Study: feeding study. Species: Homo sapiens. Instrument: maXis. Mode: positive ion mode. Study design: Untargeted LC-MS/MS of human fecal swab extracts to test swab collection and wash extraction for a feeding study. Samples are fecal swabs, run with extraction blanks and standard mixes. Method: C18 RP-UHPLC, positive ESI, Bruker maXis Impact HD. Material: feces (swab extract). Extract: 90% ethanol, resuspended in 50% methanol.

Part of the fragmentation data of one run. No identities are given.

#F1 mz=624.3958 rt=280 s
{"masses": [73.032, 80.058, 87.048, 89.064, 102.072, 124.086, 131.075, 133.091, 144.083, 146.099, 155.105, 177.119, 221.147, 622.052],
 "heights": [61, 100, 115, 669, 229, 228, 56, 1000, 68, 98, 119, 404, 79, 347]}

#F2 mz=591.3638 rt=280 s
{"masses": [343.192, 344.196, 466.270, 467.277, 591.363],
 "heights": [1000, 226, 63, 60, 162]}

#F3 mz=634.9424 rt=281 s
{"masses": [87.052, 89.067, 102.076, 124.091, 131.081, 133.096, 134.100, 144.088, 146.105, 155.112, 166.103, 175.110, 177.126, 221.156],
 "heights": [85, 637, 112, 135, 65, 1000, 61, 211, 44, 99, 112, 46, 484, 143]}

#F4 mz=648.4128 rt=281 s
{"masses": [87.052, 89.067, 102.076, 124.091, 133.097, 144.088, 146.105, 155.111, 166.103, 177.126, 221.156, 645.403, 645.905, 648.412],
 "heights": [26, 168, 48, 58, 302, 55, 24, 33, 35, 140, 33, 42, 23, 1000]}

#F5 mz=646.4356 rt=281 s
{"masses": [80.062, 87.052, 89.067, 102.076, 124.091, 131.081, 133.097, 134.100, 144.088, 146.105, 155.111, 166.103, 177.126, 221.156],
 "heights": [74, 84, 576, 189, 188, 55, 1000, 59, 130, 95, 116, 85, 454, 106]}

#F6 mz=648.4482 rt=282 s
{"masses": [73.036, 80.062, 87.053, 89.068, 102.077, 124.092, 131.082, 133.098, 134.101, 144.090, 146.107, 155.113, 177.128, 221.158],
 "heights": [66, 102, 121, 743, 268, 221, 64, 1000, 69, 91, 107, 112, 402, 76]}

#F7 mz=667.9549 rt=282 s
{"masses": [87.053, 89.068, 102.077, 124.092, 133.098, 134.101, 144.090, 155.113, 166.105, 177.128, 178.132, 188.120, 210.136, 221.158],
 "heights": [65, 542, 70, 93, 1000, 72, 336, 67, 264, 583, 63, 144, 67, 194]}

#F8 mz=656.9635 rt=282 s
{"masses": [87.053, 89.068, 102.077, 124.091, 131.082, 133.098, 134.101, 144.090, 146.107, 155.113, 166.105, 177.128, 188.119, 221.158],
 "heights": [85, 652, 129, 116, 64, 1000, 63, 181, 58, 101, 127, 523, 56, 146]}

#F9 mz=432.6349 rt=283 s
{"masses": [73.036, 80.063, 87.052, 89.068, 90.071, 102.077, 124.092, 131.081, 133.098, 134.102, 177.128],
 "heights": [306, 175, 205, 1000, 67, 312, 202, 42, 837, 56, 242]}

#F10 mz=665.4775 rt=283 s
{"masses": [87.052, 89.068, 102.077, 124.091, 131.082, 133.098, 144.090, 155.113, 166.105, 175.112, 177.128, 188.120, 221.157, 265.187],
 "heights": [72, 591, 96, 106, 60, 1000, 288, 94, 220, 64, 531, 100, 173, 54]}

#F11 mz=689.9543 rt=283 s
{"masses": [87.051, 89.066, 102.075, 131.079, 133.095, 134.098, 144.086, 155.110, 166.101, 177.124, 188.115, 210.130, 221.153, 265.183],
 "heights": [76, 612, 67, 60, 1000, 73, 401, 62, 324, 598, 173, 102, 208, 64]}

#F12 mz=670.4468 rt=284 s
{"masses": [80.060, 87.051, 89.066, 102.075, 124.089, 131.079, 133.095, 134.098, 144.086, 146.103, 155.109, 166.101, 177.123, 221.153],
 "heights": [78, 94, 615, 228, 222, 59, 1000, 69, 99, 101, 147, 61, 420, 87]}
